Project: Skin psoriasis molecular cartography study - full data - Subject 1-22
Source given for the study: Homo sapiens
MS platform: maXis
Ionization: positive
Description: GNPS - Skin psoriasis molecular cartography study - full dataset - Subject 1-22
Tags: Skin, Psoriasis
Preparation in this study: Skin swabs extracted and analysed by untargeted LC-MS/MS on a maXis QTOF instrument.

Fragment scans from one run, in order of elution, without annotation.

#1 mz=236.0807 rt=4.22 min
236.0795,100
155.0705,11
101.0599,6
214.0940,5
214.0771,4
159.0646,4
181.0721,4
181.0340,4
124.0425,4
215.0895,4
163.0268,4
191.0962,4
192.0896,3
157.0752,3
205.0914,3
117.0883,3
156.0723,3
187.0773,3

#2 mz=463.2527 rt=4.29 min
445.2420,100
227.1280,96
245.1364,53
275.1466,43
189.1149,40
461.2478,37
443.2595,31
173.1175,28
427.2418,25
125.0964,24
427.2711,21
447.2427,20
165.0912,19
407.2643,19
447.3304,18
261.1115,18
265.1492,17
191.1094,17

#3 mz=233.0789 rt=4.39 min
233.0780,100
217.1065,31
173.0837,6
101.0568,5
143.0548,5
169.1573,4
131.0456,4
111.0427,4
207.0570,4
199.0943,3
147.0623,3
174.0989,3
214.1224,3
217.1383,2

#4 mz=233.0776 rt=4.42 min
217.1451,100
233.0766,33
125.0938,17
189.1119,12
217.1030,8
173.0845,7
218.1456,5
153.1006,4

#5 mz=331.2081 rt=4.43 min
331.2091,100
149.0591,75
105.0331,8
167.0707,8
295.1962,8
137.0556,6
119.0838,4
113.0606,4
267.1671,4
313.2048,4
137.1339,4
210.1208,4
160.0947,3
144.1364,3
315.1859,3
294.2286,3
297.2457,3
329.1941,3

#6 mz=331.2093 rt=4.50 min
331.2084,100
149.0587,95
105.0325,11
150.0643,9
226.2166,9
137.0612,7
329.1900,7
149.0932,7
315.1310,6
195.1325,6
267.1598,6
119.0842,5
123.0810,4
251.0736,4
295.2325,4
302.1712,4
329.2212,4
255.0953,4

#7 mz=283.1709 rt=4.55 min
107.0488,100
265.1782,24
249.1560,22
95.0869,21
265.1449,19
147.0856,17
121.0651,17
139.1184,14
266.1693,12
109.1027,12
189.1232,10
85.1033,10
257.0732,9
225.1521,9
171.1184,9
123.1015,9
139.0579,8
127.0761,8

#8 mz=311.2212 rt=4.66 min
293.2112,100
166.9588,73
99.0790,41
275.2028,35
275.1592,34
211.1716,33
137.0944,30
116.0154,29
309.2077,26
293.1697,26
189.1118,25
291.1580,25
149.0996,24
277.1752,24
141.0905,23
291.1938,23
117.0891,21
175.1144,21

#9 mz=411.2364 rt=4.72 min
411.2374,100
409.2347,16
361.2369,9
181.0836,8
125.0585,8
209.1184,8
393.2683,8
395.2366,7
137.0953,7
395.2813,7
225.1235,7
183.1045,7
227.1263,6
393.2180,6
123.0413,6
161.0929,6
257.1794,6
259.0542,6

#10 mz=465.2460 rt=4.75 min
465.2469,100
463.2926,40
429.2477,35
463.2753,35
245.1405,31
149.0575,27
249.1099,25
125.0961,23
463.2280,18
241.1470,18
341.1090,15
227.1273,14
157.1223,14
430.2523,12
213.1173,12
189.1115,11
237.0701,11
411.2326,10

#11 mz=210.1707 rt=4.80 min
149.0584,100
105.0333,90
100.0979,71
99.0425,47
133.0986,32
165.1307,19
151.0720,18
193.1360,18
177.0549,16
115.0836,15
135.0807,14
200.1323,14
192.1083,14
95.0828,13
151.1115,11
100.1237,11
117.0884,11
82.0665,11

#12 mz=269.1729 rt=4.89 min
269.1720,100
223.1315,38
251.1978,22
127.0729,12
267.1536,11
171.1032,10
117.0907,8
252.2026,8
207.1718,7
253.1449,7
99.0868,7
224.1283,6
118.0897,6
245.0710,5
98.0058,5
205.2016,5
178.0778,5
161.0935,5

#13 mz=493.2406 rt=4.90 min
493.2406,100
491.2611,14
249.1064,13
491.3004,10
491.2309,10
125.0926,6
171.1190,6
225.1134,6
157.0864,6
193.1213,6
393.2223,5
139.1087,5
473.3177,5
335.1817,5
305.1413,5
295.1545,5
317.1745,5
377.1834,5

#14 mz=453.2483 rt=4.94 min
453.2462,100
451.2660,31
451.3016,27
227.1255,9
437.3250,5
125.0971,4
437.2536,4
417.3031,4
285.1868,3
339.1760,3
135.1182,3
275.1157,3
209.1116,3
399.2462,3
127.0767,3
123.0502,3
181.1290,3
267.1617,3

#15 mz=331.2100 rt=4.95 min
331.2068,100
149.0600,91
313.1970,10
297.1993,8
295.2302,7
329.1982,6
150.0620,6
105.0354,6
279.2354,6
167.0746,5
277.2159,4
107.0862,4
99.0417,4
295.1941,4
143.1086,3
159.1084,3
111.0515,3
155.1083,3

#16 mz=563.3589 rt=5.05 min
563.3538,100
561.3375,39
227.1269,13
560.3333,12
561.2609,9
245.1336,9
507.3574,7
447.2738,7
387.1897,6
501.2984,6
137.0961,6
363.2075,6
335.1880,5
209.1264,5
233.1508,5
421.2393,5
387.2434,5
351.1758,5

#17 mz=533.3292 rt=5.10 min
531.2983,100
387.2352,95
373.2234,95
499.2947,78
227.1298,75
184.0710,65
345.2205,65
515.3207,60
111.0802,58
517.3321,55
157.0864,53
189.1146,51
229.1418,51
431.2458,43
209.1517,40
497.3193,40
516.3183,40
369.2264,39

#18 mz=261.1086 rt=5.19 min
261.1119,100
227.1673,16
225.1397,10
209.1519,10
157.0975,8
91.0461,8
121.1182,7
147.1211,7
139.0714,7
143.1103,7
149.0972,7
143.0707,6
171.0858,6
245.1598,6
167.1644,6
201.1646,6
127.0735,6
225.1153,6

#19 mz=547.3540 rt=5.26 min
387.2350,100
529.3403,78
547.3591,64
189.1130,47
369.2253,44
359.2445,41
217.1436,39
388.2401,29
511.3278,29
227.1277,27
371.2407,27
125.0960,25
171.1033,24
545.3365,22
530.3453,21
360.2472,16
97.1005,14
245.1395,14

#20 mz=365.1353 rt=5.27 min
365.1372,100
363.2125,42
349.2600,26
330.2340,18
331.2333,16
99.0835,14
349.2041,13
345.1975,12
150.0728,12
201.1637,11
157.1224,10
125.0932,10
259.2159,10
313.2349,10
327.2642,10
245.1955,9
184.0722,9
333.2226,9

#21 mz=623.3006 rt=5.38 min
623.3033,100
621.3205,11
621.3903,9
435.2027,7
437.2147,6
620.3727,6
209.0793,6
620.3415,5
227.1258,3
211.0926,3
277.1376,3
607.3248,3
307.1792,3
417.2207,3
235.1221,2
437.2583,2
413.2137,2
189.1104,2

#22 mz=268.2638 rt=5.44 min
268.2634,100
249.1501,2
251.2021,1
209.0807,1
82.0734,1
153.0904,1
95.0931,1
138.1038,1
211.2039,1
188.0837,1
117.0663,1
173.0254,1
117.0877,1
237.1428,1
173.0538,1
99.0806,1
175.1185,1
209.1494,1

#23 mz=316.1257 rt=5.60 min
149.0596,100
150.0628,14
105.0331,10

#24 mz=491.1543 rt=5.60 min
334.0960,100
149.0595,26
105.0328,13
475.1105,12
371.0776,7
197.0103,6
476.1073,6
335.1030,6
489.2805,5
160.9889,4
489.3206,4
345.0662,4
385.2187,3
215.0250,3

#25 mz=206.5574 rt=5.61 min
105.0335,100
197.0119,35
179.0021,23
106.0401,12
195.0481,9
160.9935,8
177.0542,7
147.0857,6
125.0925,5
198.0114,5
111.0807,5
161.1149,5
204.0528,5
189.1267,4
133.0647,4
147.1143,4
113.1178,3
95.0511,3

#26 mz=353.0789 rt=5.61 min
353.0756,100
351.2114,78
337.2405,17
279.2297,16
207.1387,14
181.1232,13
109.0624,13
283.1794,12
161.1211,12
189.1109,12
275.0825,12
166.0926,12
335.1790,12
335.2524,11
154.0913,11
173.1149,11
219.1422,11
210.0903,10

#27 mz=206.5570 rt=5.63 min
105.0323,100
204.0535,19
160.9935,16
97.0635,14
126.9677,14
189.1334,9
192.9707,7
105.0684,5
179.0655,4

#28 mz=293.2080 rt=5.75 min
293.2063,100
159.1132,14
153.0913,14
231.1783,12
143.1075,11
211.1822,11
255.1660,11
93.0714,11
89.0595,10
119.0494,10
247.0822,9
257.1127,9
277.2183,9
160.0584,9
161.1750,9
190.9904,8
129.0941,8
97.0633,7

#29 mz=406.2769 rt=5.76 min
371.2407,100
227.1278,52
201.1475,37
245.1357,32
372.2467,27
157.1211,18
337.1017,14
127.1090,12
97.0989,10
246.1460,9
189.1111,9
404.2488,8
237.1766,7
347.2892,7
123.0819,6
153.1261,6
115.0720,5
251.1483,5

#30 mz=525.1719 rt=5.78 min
525.1728,100
523.3212,7
507.3731,4
155.1093,4
125.0974,4
107.0848,3
522.3345,3
489.3221,3
491.2958,3
337.1024,3
199.1449,3
507.3285,3
203.1066,3
245.1477,3
409.2617,3
99.0422,3
259.0863,3
489.3582,3

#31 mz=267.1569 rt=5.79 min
267.1558,100
249.1461,9
251.1959,7
249.1793,5
99.0789,5
229.0721,4
126.1009,4
265.1404,4
101.0598,4
151.1102,4
189.1245,4
108.0413,3
107.0843,3
140.0380,3
195.1046,3
210.1232,3
205.1936,3
173.0974,3

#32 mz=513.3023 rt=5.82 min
513.3027,100
467.2601,84
511.3356,73
477.3199,24
468.2668,19
469.2727,11
109.1001,10
293.2224,8
249.1849,8
161.1348,8
479.3441,7
478.3258,7
511.2576,6
81.0386,6
251.1539,6
191.1018,6
252.2456,5
183.1149,5

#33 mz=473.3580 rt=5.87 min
212.1673,100
473.3578,70
228.1580,56
370.2983,45
471.2661,35
453.3362,34
435.3283,34
318.2129,31
100.0775,21
153.0885,20
471.3289,16
243.1738,15
249.1845,15
313.2358,15
325.2927,15
183.1017,15
174.1130,15
137.1322,14

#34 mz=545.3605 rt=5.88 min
545.3566,100
543.3300,16
337.1046,16
542.3342,9
233.0790,8
431.2767,7
239.0853,7
503.3225,7
338.1078,7
229.1467,6
243.1642,6
261.1330,6
213.1184,6
243.1375,6
543.2640,6
371.2487,5
149.0913,5
195.0970,5

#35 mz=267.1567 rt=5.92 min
267.1563,100
249.1479,8
251.1971,6
167.1061,6
233.1443,5
123.1176,5
124.1226,5
151.1104,5
223.2052,5
97.0982,4
117.0868,4
209.0821,4
197.1158,4
177.0110,4
227.1994,4
265.1450,4
193.1194,4
243.0973,4

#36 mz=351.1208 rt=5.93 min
351.1183,100
157.1228,43
333.2992,38
349.2016,35
287.1711,32
333.3522,26
251.2339,24
335.2531,21
169.1040,20
311.0980,20
137.0592,19
191.1047,19
295.2237,19
334.3082,19
331.3022,19
129.0546,19
333.1972,18
95.0863,17

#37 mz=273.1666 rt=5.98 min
273.1670,100
191.0853,31
219.2036,11
192.0871,9
125.1033,8
151.1754,7
257.2149,7
81.0697,6
123.0861,6
191.1203,5
109.0677,5
193.1555,5
109.1005,5
141.0933,4
255.2356,4
147.1148,4
236.2055,4
271.2252,4

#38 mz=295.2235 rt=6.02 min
293.2092,100
151.1109,37
237.1503,31
209.1503,27
248.2057,26
277.2075,26
279.2079,24
279.1650,24
279.2327,23
87.0418,23
111.1158,21
246.1154,20
109.0634,19
164.0338,18
189.1079,18
203.1323,18
211.1639,17
125.0867,16

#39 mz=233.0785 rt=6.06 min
233.0801,100
217.1089,14
217.1420,10
215.1281,6
161.0851,5
216.1169,5
95.0859,5
173.0811,4
109.1130,4
139.0829,4
175.0988,4
169.0473,2
230.1141,2

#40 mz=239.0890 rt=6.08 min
239.0921,100
163.0738,27
105.0357,12
123.0535,11
106.0367,10
164.0763,10
163.1207,10
97.1006,10
137.0915,9
221.1170,9
205.0804,9
163.0990,9
95.0492,8
182.0867,8
223.1761,8
234.9740,8
165.0910,8
135.0774,7

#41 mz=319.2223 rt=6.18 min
319.2262,100
317.1972,19
151.0746,14
223.1357,11
287.1397,11
157.1234,9
237.1781,9
317.1543,9
171.1005,9
133.1050,9
108.0732,8
301.2170,8
257.1547,8
195.0128,7
264.1501,7
262.0437,7
243.1945,7
221.1893,7

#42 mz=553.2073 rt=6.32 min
553.2039,100
149.0585,21
365.1371,18
333.0953,14
551.3707,13
551.3130,12
431.1655,10
227.1271,8
213.1099,7
193.0887,7
537.3433,7
366.1397,7
109.1008,6
149.0955,5
341.1006,5
245.1352,5
192.0870,5
293.2112,5

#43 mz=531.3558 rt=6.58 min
531.3598,100
513.3418,26
529.3583,25
245.1382,19
227.1327,18
514.3436,16
371.2477,16
189.1093,15
233.0833,14
125.0976,13
481.3499,12
261.1010,11
415.2736,10
151.0729,10
369.2198,10
201.1522,10
133.0941,10
387.2450,9

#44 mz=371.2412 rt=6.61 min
371.2414,100
324.3273,20
369.3799,12
329.1910,12
369.2874,11
353.2650,10
268.2602,8
239.1654,5
242.1915,5
139.0787,5
221.0803,5
117.0558,5
369.2484,4
245.2296,4
283.1631,4
185.1610,4
163.1494,4
80.9476,4

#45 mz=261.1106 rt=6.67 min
261.1103,100
227.1673,17
207.1307,16
209.1475,11
127.1074,11
105.0705,10
119.9624,10
208.1427,10
220.0128,10
139.0713,10
245.1000,9
149.0951,9
225.1489,9
156.9497,9
190.9583,9
107.9737,7
209.0659,6
228.1545,6

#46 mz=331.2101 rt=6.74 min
331.2094,100
149.0582,96
97.0969,8
295.2261,6
105.0338,5
150.0665,5
329.1995,4
160.0468,4
164.0981,4
132.0856,4
171.1442,3
185.0758,3
178.0894,3
220.0547,3
131.0899,3
239.2358,3
183.0711,3

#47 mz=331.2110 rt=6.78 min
331.2102,100
149.0594,53
150.0664,4
295.1981,3
151.0987,3
125.0653,3
245.0494,3
149.0949,2
121.1038,2
105.0363,2
277.2567,2
137.1305,2
263.0830,2
329.1923,2
312.2195,2
250.2725,2
91.0526,2
134.9998,2

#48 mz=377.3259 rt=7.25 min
377.3306,100
195.1191,50
133.0896,16
97.0627,16
337.1046,16
177.1282,13
87.0733,12
289.9515,11
297.9043,11
293.2205,10
140.9054,10
291.2316,10
319.1745,9
166.0797,9
122.0605,9
99.1146,9
171.0439,9
177.0951,9

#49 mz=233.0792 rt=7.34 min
233.0782,100
155.1031,6
165.9330,5
169.1006,5
177.0535,5
167.0077,4
215.1208,4
180.1064,4
210.9537,2
123.0825,2

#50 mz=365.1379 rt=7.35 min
365.1355,100
349.2610,12
157.1254,5
305.2261,4
350.2651,4
363.2811,3
175.1303,2
237.2185,2
280.8981,2
359.8454,2
119.0706,2
300.0653,2
217.0504,2
349.1543,2
363.0385,2
173.1501,2
348.3217,2
115.0727,2

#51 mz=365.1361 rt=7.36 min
365.1362,100
349.2560,11
347.3057,3
175.0936,3
363.2084,3
157.1222,3
226.9537,3
363.1168,3
165.1268,3
215.1671,3
248.9675,3
251.1294,3
363.2614,2
277.1627,2
348.3214,2
329.1439,2
175.1286,2
348.2259,2

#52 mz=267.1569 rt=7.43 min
267.1564,100
251.1870,17
206.1206,9
105.0342,7
191.1104,7
249.1478,7
208.0815,7
239.1476,5
81.0663,5
132.9929,5
193.0806,4
249.9934,4
99.0768,4
181.1550,4
123.0421,3
207.1030,3
97.0627,3
209.1162,3

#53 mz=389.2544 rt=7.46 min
389.2506,100
387.2360,21
203.1136,6
97.0632,5
387.2722,5
307.1874,5
177.0096,5
125.0586,4
141.0858,4
217.0941,4
283.1671,4
189.1239,4
353.3019,4
373.2318,4
297.0580,4
248.9303,3
304.9027,3
193.0136,3

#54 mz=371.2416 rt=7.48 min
371.2411,100
329.1898,5
116.0675,5
369.2979,5
97.0671,4
101.0648,4
369.2286,4
261.1834,4
90.9719,3
272.2212,3
268.2674,3
109.0990,3
330.1978,3
284.8823,3
334.0573,3
133.1011,3
369.6946,3
324.3214,2

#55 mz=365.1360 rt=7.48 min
365.1363,100
349.2542,11
157.1254,6
151.0986,5
149.0167,5
363.2931,4
247.0889,4
99.0779,4
363.3560,4
363.2063,3
183.0961,3
115.1119,3
215.1714,3
165.0788,3
281.9503,3
235.2033,3
123.1185,3
354.9106,3

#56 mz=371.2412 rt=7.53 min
371.2385,100
369.2921,13
369.2433,6
275.1638,4
165.0927,3
310.1434,3
106.9526,3
185.1294,2
304.9695,2
305.0630,2
329.1839,2
277.1838,2
110.0908,2
311.1479,2
268.2617,2
310.2180,2
230.2036,2
273.1874,2

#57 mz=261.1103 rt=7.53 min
261.1118,100
227.1657,12
259.1921,11
119.0865,10
133.9948,8
205.1251,8
244.1179,8
259.0984,8
109.0567,7
127.1109,7
167.1129,7
209.1459,7
242.9709,7
175.9603,6
193.0084,5
243.1559,3

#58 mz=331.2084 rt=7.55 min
331.2090,100
149.0599,59
329.1955,5
131.0951,3
117.0774,3
149.1064,3
157.1097,3
153.0892,3
127.0725,2
150.0630,2
169.0921,2
313.2912,2
288.0731,2
293.2228,2
241.2125,2
197.2265,2
243.1543,2
329.1411,2

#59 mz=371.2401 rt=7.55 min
371.2395,100
369.2964,15
330.1880,3
106.0882,3
106.0468,3
353.3071,3
309.1715,3
329.1894,3
113.0557,3
327.1798,3
226.9352,2
225.1077,2
286.1440,2
235.0596,2
369.1139,2
355.2787,2
80.9443,2
149.0591,2

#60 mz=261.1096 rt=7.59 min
261.1109,100
227.1631,21
167.0715,9
207.1341,7
226.1185,7
139.0746,6
169.0866,6
178.1728,6
184.0969,5
121.1032,5
233.1062,5
197.1473,3

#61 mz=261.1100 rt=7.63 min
261.1093,100
107.9673,12
99.0433,8
243.1585,8
184.1028,7
191.1058,7
193.0864,7
245.0997,7
243.2341,7
243.1205,6
209.1676,6
149.0970,5
139.0745,4
97.0646,3
175.0282,3

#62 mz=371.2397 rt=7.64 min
371.2398,100
369.2986,55
95.0492,6
369.2099,5
369.2557,5
369.3907,4
268.2618,4
101.0614,4
311.1891,4
189.1599,4
355.0868,3
150.9309,3
329.1755,3
329.2034,3
227.0857,3
268.2838,3
255.1630,3
154.0618,3

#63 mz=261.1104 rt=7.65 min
261.1103,100
227.1640,26
207.1487,11
135.0838,11
225.1468,10
193.0471,9
216.9710,9
243.1336,9
188.0864,7
222.1580,6
193.0788,5
203.1538,5

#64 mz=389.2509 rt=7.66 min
389.2496,100
387.2089,12
387.2442,10
372.2277,6
370.2103,6
311.0882,6
336.3118,5
293.1050,5
192.1164,5
227.0122,5
323.1437,5
250.1620,5
281.1494,4
127.0636,4
352.3151,4
201.1542,4
173.0794,4
233.0758,4

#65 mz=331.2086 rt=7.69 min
331.2087,100
149.0602,53
150.0672,7
329.1948,6
117.0739,5
105.0347,3
243.1236,3
106.0330,2
169.1251,2
251.1749,2
326.6866,2
246.9453,2
295.2870,2
267.2370,2
214.0099,2
239.2342,2
211.1255,2
77.0383,2

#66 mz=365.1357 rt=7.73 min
365.1361,100
349.2571,17
157.1239,13
151.0979,8
175.1292,7
226.9506,7
347.3197,6
99.0786,6
309.1660,6
145.0280,5
329.1421,4
223.0892,4
173.1215,4
123.0390,4
196.0904,4
101.0610,4
243.0049,4
133.0842,3

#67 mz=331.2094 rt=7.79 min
331.2086,100
149.0596,41
314.2917,5
313.2770,3
329.2334,2
150.0554,2
156.0954,2
132.0901,2
85.1004,2
95.0136,2
273.1867,2
178.9534,2
136.0878,2
329.1983,2
299.2532,2
329.1595,2
157.9919,1
183.1623,1

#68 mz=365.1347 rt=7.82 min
365.1374,100
349.2623,12
175.1302,8
99.0809,8
363.2271,6
95.0825,5
136.0785,5
195.1194,4
363.1559,4
117.0912,4
182.0812,4
228.2048,4
101.0617,4
157.1210,4
243.1006,4
363.2882,3
246.1775,3
215.1682,3

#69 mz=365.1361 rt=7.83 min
365.1362,100
349.2617,12
226.9492,5
350.2507,4
158.9656,4
99.0788,3
351.2217,3
259.2617,3
117.0923,3
251.9961,3
276.8804,3
307.1485,3
331.1585,3
129.0939,2
363.2430,2
90.9792,2
244.0870,2
172.1044,2

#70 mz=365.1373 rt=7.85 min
365.1376,100
157.1241,8
349.2552,7
363.2061,6
123.0417,5
123.1075,5
227.1358,4
175.1291,3
346.0278,3
231.1382,3
363.2570,3
284.2871,3
279.1499,3
209.1489,3
215.1575,3
363.0017,3
363.2967,2
113.0591,2

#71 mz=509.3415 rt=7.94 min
509.3429,100
494.4114,21
493.4131,18
507.3493,14
133.0873,12
283.1757,10
506.3566,7
213.1240,6
91.0717,6
495.3733,5
324.1912,5
265.1624,5
241.1686,4
455.3469,4
284.1803,4
507.2013,4
370.1665,4
241.1021,4

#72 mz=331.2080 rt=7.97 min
331.2100,100
149.0604,25
150.0630,6
329.1975,3
197.0761,3
313.2940,3
295.2289,2
227.0303,2
275.0395,2
105.0320,2
295.1924,2
95.0142,2
157.0982,2
315.1176,2
161.1001,2
169.1263,1
117.0730,1
195.0979,1

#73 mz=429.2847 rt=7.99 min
429.2803,100
427.3365,43
226.9498,5
179.1457,4
141.1259,4
227.1805,3
191.0668,3
225.0820,3
210.1362,3
344.9752,3
98.0932,3
294.9362,3
215.1802,3
134.9689,3
365.3250,3
389.2146,3
201.0114,3
355.3212,2

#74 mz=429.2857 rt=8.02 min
429.2852,100
427.3412,51
393.3650,8
324.3292,6
387.2358,6
226.9529,5
388.2388,5
255.1281,4
365.3085,4
394.9833,4
222.0845,4
161.1349,4
203.0628,4
375.2686,4
369.2387,4
427.4371,4
233.0757,3
312.2819,3
